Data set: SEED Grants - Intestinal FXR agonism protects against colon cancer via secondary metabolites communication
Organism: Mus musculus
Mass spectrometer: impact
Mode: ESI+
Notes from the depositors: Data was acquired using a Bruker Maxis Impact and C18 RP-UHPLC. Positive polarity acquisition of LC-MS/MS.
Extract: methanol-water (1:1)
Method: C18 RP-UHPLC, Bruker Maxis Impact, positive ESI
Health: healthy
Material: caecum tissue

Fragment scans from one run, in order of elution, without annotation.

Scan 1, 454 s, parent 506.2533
Ion m/z | 105.0707 | 106.0738 | 111.0467 | 113.0624 | 119.0496 | 121.0658 | 129.0517 | 186.0952 | 249.1137 | 250.1143
INTENSITY | 100 | 6 | 5 | 4 | 16 | 8 | 5 | 4 | 34 | 6

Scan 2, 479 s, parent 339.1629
Ion m/z | 140.9835 | 143.0013 | 153.0211 | 157.0149 | 170.9948 | 174.9900 | 185.0125 | 189.0070 | 191.0019 | 337.2039
INTENSITY | 42 | 47 | 43 | 44 | 39 | 60 | 44 | 100 | 45 | 67

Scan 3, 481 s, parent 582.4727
Ion m/z | 102.0904 | 115.0376 | 123.1205 | 311.2926 | 312.2905 | 368.3502 | 369.3558 | 370.3603 | 394.3608 | 582.4733
INTENSITY | 6 | 5 | 8 | 29 | 6 | 100 | 28 | 5 | 3 | 20

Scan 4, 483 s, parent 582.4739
Ion m/z | 102.0885 | 115.0388 | 123.1144 | 181.0833 | 275.0614 | 311.2935 | 368.3498 | 369.3515 | 558.0083 | 582.4697
INTENSITY | 7 | 7 | 9 | 7 | 10 | 41 | 100 | 25 | 7 | 23

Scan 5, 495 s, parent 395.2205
Ion m/z | 116.9699 | 131.0011 | 148.9613 | 170.9950 | 173.0099 | 174.9891 | 177.0034 | 189.0060 | 191.0005 | 191.0234
INTENSITY | 26 | 25 | 26 | 39 | 39 | 100 | 22 | 96 | 28 | 23

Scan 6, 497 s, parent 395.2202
Ion m/z | 131.0010 | 148.9611 | 161.0113 | 170.9957 | 174.9920 | 177.0021 | 189.0059 | 191.0003 | 199.0247 | 203.0208
INTENSITY | 26 | 28 | 21 | 40 | 51 | 28 | 100 | 28 | 21 | 27

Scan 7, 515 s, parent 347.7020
Ion m/z | 169.0901 | 182.0958 | 195.1071 | 196.1097 | 197.1198 | 198.1224 | 210.1277 | 211.1326 | 252.0783 | 254.1691
INTENSITY | 6 | 29 | 7 | 13 | 100 | 28 | 7 | 68 | 6 | 7

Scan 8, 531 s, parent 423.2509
Ion m/z | 148.9606 | 173.0088 | 174.9897 | 176.9846 | 177.0039 | 185.0109 | 189.0051 | 191.0050 | 199.0266 | 395.2303
INTENSITY | 28 | 28 | 100 | 28 | 39 | 47 | 94 | 29 | 27 | 33

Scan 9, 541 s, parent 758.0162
Ion m/z | 173.1127 | 184.0703 | 257.8992 | 447.2887 | 448.3052 | 564.3936 | 622.4243 | 679.4681 | 737.4980 | 758.0209
INTENSITY | 7 | 16 | 7 | 12 | 7 | 7 | 7 | 8 | 14 | 100

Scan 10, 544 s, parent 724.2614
Ion m/z | 101.0720 | 667.1982 | 669.2035 | 670.2044 | 683.2342 | 684.2361 | 685.2308 | 686.2391 | 687.2312 | 703.2463
INTENSITY | 2 | 6 | 4 | 3 | 100 | 37 | 48 | 18 | 3 | 2

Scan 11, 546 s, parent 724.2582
Ion m/z | 101.0736 | 284.8103 | 667.2020 | 683.2341 | 684.2355 | 685.2316 | 686.2308 | 687.2397 | 721.4938 | 724.2578
INTENSITY | 4 | 3 | 8 | 100 | 31 | 34 | 10 | 3 | 9 | 3

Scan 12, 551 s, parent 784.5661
Ion m/z | 115.0743 | 117.0905 | 175.1345 | 291.2173 | 447.2900 | 505.3387 | 525.8401 | 563.3799 | 679.4716 | 737.5007
INTENSITY | 49 | 100 | 65 | 31 | 38 | 27 | 37 | 32 | 29 | 46

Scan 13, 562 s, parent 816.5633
Ion m/z | 233.1777 | 447.2943 | 505.3329 | 563.3748 | 564.3760 | 738.5180 | 796.5625 | 814.5528 | 815.0629 | 816.5635
INTENSITY | 20 | 16 | 18 | 23 | 15 | 15 | 15 | 23 | 17 | 100

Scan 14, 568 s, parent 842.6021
Ion m/z | 117.0918 | 175.1297 | 389.2486 | 445.2802 | 505.3341 | 563.3717 | 621.4216 | 679.4656 | 737.4998 | 795.5479
INTENSITY | 69 | 59 | 46 | 39 | 59 | 58 | 87 | 76 | 100 | 56

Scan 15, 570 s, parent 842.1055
Ion m/z | 117.0916 | 157.1258 | 175.1327 | 233.1751 | 371.2429 | 447.2894 | 505.3325 | 563.3716 | 621.4164 | 679.4608
INTENSITY | 69 | 40 | 62 | 79 | 36 | 99 | 89 | 61 | 100 | 42

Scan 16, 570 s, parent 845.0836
Ion m/z | 117.0897 | 291.2169 | 389.2542 | 447.2888 | 505.3307 | 563.3754 | 621.4183 | 679.4587 | 737.4973 | 845.0795
INTENSITY | 12 | 13 | 22 | 21 | 21 | 22 | 21 | 12 | 16 | 100

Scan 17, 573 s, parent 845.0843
Ion m/z | 115.0782 | 175.1322 | 233.1747 | 331.2187 | 447.2905 | 505.3373 | 621.4220 | 679.4646 | 737.5085 | 845.0798
INTENSITY | 22 | 26 | 60 | 21 | 24 | 35 | 19 | 22 | 25 | 100

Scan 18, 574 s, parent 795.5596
Ion m/z | 117.0905 | 175.1318 | 233.1722 | 447.2939 | 505.3334 | 554.3709 | 563.3764 | 621.4167 | 679.4600 | 737.4988
INTENSITY | 73 | 73 | 88 | 71 | 66 | 79 | 76 | 65 | 100 | 72

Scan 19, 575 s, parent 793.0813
Ion m/z | 115.0752 | 117.0923 | 175.1324 | 233.1750 | 447.2939 | 505.3300 | 554.3724 | 563.3731 | 621.4213 | 679.4641
INTENSITY | 43 | 60 | 100 | 74 | 64 | 66 | 49 | 53 | 48 | 46

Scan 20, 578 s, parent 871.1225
Ion m/z | 117.0910 | 157.1243 | 175.1357 | 233.1755 | 447.2922 | 505.3382 | 563.3766 | 621.4183 | 679.4625 | 795.5473
INTENSITY | 59 | 42 | 54 | 52 | 79 | 74 | 100 | 48 | 90 | 54

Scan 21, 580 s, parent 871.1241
Ion m/z | 117.0907 | 175.1317 | 233.1783 | 389.2561 | 447.2953 | 505.3322 | 563.3792 | 621.4222 | 679.4627 | 737.5003
INTENSITY | 80 | 62 | 49 | 70 | 100 | 52 | 97 | 78 | 45 | 66

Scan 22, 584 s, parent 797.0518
Ion m/z | 117.0918 | 175.1317 | 233.1743 | 467.3046 | 505.3392 | 554.3752 | 641.4349 | 737.5040 | 795.5433 | 797.0471
INTENSITY | 46 | 57 | 54 | 45 | 68 | 55 | 47 | 49 | 60 | 100

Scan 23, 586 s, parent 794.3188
Ion m/z | 175.1340 | 233.1752 | 291.2186 | 505.3377 | 525.3488 | 554.3733 | 554.8739 | 621.4170 | 679.4602 | 737.5036
INTENSITY | 98 | 94 | 77 | 95 | 81 | 79 | 80 | 100 | 94 | 77

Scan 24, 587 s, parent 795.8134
Ion m/z | 117.0916 | 175.1324 | 233.1732 | 447.2952 | 496.8349 | 505.3332 | 525.3517 | 554.3705 | 621.4194 | 737.5021
INTENSITY | 77 | 100 | 68 | 57 | 58 | 68 | 60 | 58 | 75 | 83

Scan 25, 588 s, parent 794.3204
Ion m/z | 117.0907 | 175.1325 | 233.1738 | 389.2530 | 438.2879 | 447.2930 | 505.3345 | 563.3741 | 641.4330 | 737.5013
INTENSITY | 78 | 100 | 86 | 74 | 81 | 99 | 85 | 79 | 81 | 82

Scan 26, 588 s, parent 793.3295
Ion m/z | 117.0921 | 175.1336 | 186.1239 | 233.1763 | 409.2664 | 438.2897 | 447.2941 | 525.3533 | 554.3702 | 737.5021
INTENSITY | 75 | 100 | 71 | 82 | 54 | 57 | 62 | 54 | 61 | 58

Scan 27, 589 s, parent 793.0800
Ion m/z | 117.0915 | 175.1322 | 233.1743 | 389.2524 | 438.2869 | 467.3078 | 505.3347 | 621.4193 | 679.4615 | 737.5042
INTENSITY | 82 | 100 | 81 | 61 | 62 | 78 | 79 | 73 | 72 | 65

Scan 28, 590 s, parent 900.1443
Ion m/z | 117.0913 | 175.1346 | 233.1724 | 291.2162 | 447.2895 | 505.3371 | 563.3734 | 621.4184 | 737.5076 | 795.5454
INTENSITY | 58 | 73 | 87 | 65 | 71 | 79 | 100 | 59 | 82 | 55

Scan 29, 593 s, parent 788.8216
Ion m/z | 117.0918 | 157.1200 | 175.1339 | 233.1764 | 291.2160 | 447.2923 | 505.3324 | 563.3765 | 621.4164 | 679.4591
INTENSITY | 90 | 55 | 100 | 99 | 50 | 50 | 56 | 71 | 52 | 50

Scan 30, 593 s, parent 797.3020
Ion m/z | 117.0916 | 175.1335 | 438.2878 | 525.3506 | 583.3941 | 612.4124 | 699.4751 | 737.5089 | 795.5449 | 797.2997
INTENSITY | 46 | 62 | 64 | 51 | 52 | 57 | 53 | 55 | 62 | 100
